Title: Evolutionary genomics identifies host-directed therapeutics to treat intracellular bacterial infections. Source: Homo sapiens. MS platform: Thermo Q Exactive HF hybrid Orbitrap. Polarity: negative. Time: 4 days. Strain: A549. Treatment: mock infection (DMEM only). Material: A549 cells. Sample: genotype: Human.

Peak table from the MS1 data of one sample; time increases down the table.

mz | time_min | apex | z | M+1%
207.837 | 1.57 | 4.1e5 | - | -
215.868 | 1.57 | 1.9e5 | - | -
209.834 | 1.57 | 1.4e5 | - | -
297.869 | 1.57 | 1.4e5 | - | -
253.827 | 1.57 | 1.4e5 | - | -
299.866 | 1.57 | 1.2e5 | - | -
227.054 | 1.57 | 1.2e5 | - | -
283.931 | 1.57 | 1.2e5 | - | -
261.892 | 1.57 | 1.1e5 | - | -
217.865 | 1.57 | 9.9e4 | - | -
172.842 | 1.57 | 9.8e4 | - | -
116.928 | 1.58 | 1.0e6 | - | -
94.925 | 1.58 | 3.3e5 | - | -
143.035 | 1.58 | 2.6e5 | - | -
173.926 | 1.58 | 2.3e5 | - | -
163.897 | 1.58 | 1.9e5 | - | -
99.045 | 1.58 | 1.4e5 | - | -
117.929 | 1.58 | 1.1e5 | - | -
71.014 | 1.59 | 1.1e6 | 1 | 4
92.928 | 1.59 | 4.8e5 | - | -
102.957 | 1.59 | 4.1e5 | - | -
83.025 | 1.61 | 3.1e5 | - | -
197.043 | 1.62 | 1.2e5 | - | -
104.954 | 1.62 | 1.6e5 | - | -
91.020 | 1.64 | 2.2e5 | - | -
291.036 | 1.64 | 1.2e5 | - | -
267.058 | 1.66 | 6.1e5 | 1 | 10
289.040 | 1.66 | 3.4e5 | - | -
299.068 | 1.67 | 4.7e5 | 1 | 11
235.926 | 1.67 | 2.1e5 | - | -
331.006 | 1.67 | 1.0e5 | - | -
121.029 | 1.68 | 9.3e5 | 1 | 9
197.093 | 1.68 | 5.3e5 | 1 | 10
145.051 | 1.68 | 3.6e5 | - | -
187.061 | 1.68 | 2.1e5 | - | -
185.093 | 1.68 | 1.1e5 | - | -
112.964 | 1.68 | 1.1e5 | - | -
325.861 | 1.68 | 1.0e5 | - | -
82.954 | 1.68 | 1.2e6 | - | -
84.951 | 1.68 | 4.8e5 | - | -
249.997 | 1.68 | 2.4e5 | - | -
181.048 | 1.68 | 1.5e5 | - | -
215.092 | 1.68 | 1.3e5 | - | -
316.058 | 1.69 | 3.1e5 | 1 | 18
91.019 | 1.69 | 2.3e5 | - | -
121.944 | 1.69 | 1.4e5 | - | -
245.103 | 1.70 | 1.2e5 | - | -
119.947 | 1.71 | 4.2e5 | - | -
90.987 | 1.71 | 2.2e5 | - | -
129.019 | 1.71 | 7.4e5 | 1 | 6
124.984 | 1.71 | 7.3e5 | - | -
171.027 | 1.71 | 1.4e5 | - | -
197.890 | 1.71 | 1.0e5 | - | -
191.855 | 1.72 | 2.4e5 | - | -
141.868 | 1.72 | 2.2e5 | - | -
93.046 | 1.72 | 2.1e5 | - | -
175.981 | 1.72 | 1.4e5 | - | -
73.029 | 1.72 | 9.9e4 | - | -
209.045 | 1.73 | 8.2e5 | 1 | 10
201.802 | 1.73 | 4.8e5 | - | -
167.932 | 1.73 | 2.3e5 | - | -
185.866 | 1.73 | 1.5e5 | - | -
143.865 | 1.73 | 1.4e5 | - | -
171.066 | 1.73 | 1.2e5 | - | -
229.901 | 1.73 | 1.1e5 | - | -
91.020 | 1.75 | 2.3e5 | - | -
91.007 | 1.76 | 1.1e5 | - | -
212.885 | 1.78 | 4.5e5 | - | -
129.976 | 1.78 | 3.8e5 | - | -
170.884 | 1.78 | 1.9e5 | - | -
509.069 | 1.78 | 1.6e5 | - | -
115.004 | 1.79 | 6.0e5 | - | -
90.988 | 1.79 | 2.3e5 | - | -
146.933 | 1.79 | 1.9e5 | - | -
241.913 | 1.80 | 1.1e5 | - | -
209.949 | 1.80 | 1.1e5 | - | -
214.822 | 1.80 | 1.0e5 | - | -
91.005 | 1.81 | 2.0e5 | - | -
215.880 | 1.84 | 1.9e5 | - | -
616.239 | 1.84 | 1.7e5 | - | -
224.909 | 1.84 | 5.1e5 | - | -
241.830 | 1.85 | 2.2e5 | - | -
254.136 | 1.85 | 1.8e5 | - | -
241.913 | 1.85 | 1.4e5 | - | -
239.904 | 1.86 | 1.2e6 | - | -
168.887 | 1.86 | 6.2e5 | - | -
207.919 | 1.86 | 4.2e5 | - | -
103.920 | 1.86 | 2.7e5 | - | -
215.868 | 1.86 | 1.6e5 | - | -
379.866 | 1.86 | 1.5e5 | - | -
424.091 | 1.86 | 1.4e5 | - | -
241.884 | 1.87 | 1.4e5 | - | -
241.828 | 1.90 | 2.0e5 | - | -
103.920 | 1.91 | 3.0e5 | - | -
241.913 | 1.91 | 1.2e5 | - | -
401.899 | 1.93 | 3.3e5 | - | -
232.859 | 1.93 | 2.2e5 | - | -
298.807 | 1.93 | 1.8e5 | - | -
195.906 | 1.94 | 1.2e6 | - | -
342.088 | 1.94 | 9.0e5 | 1 | 14
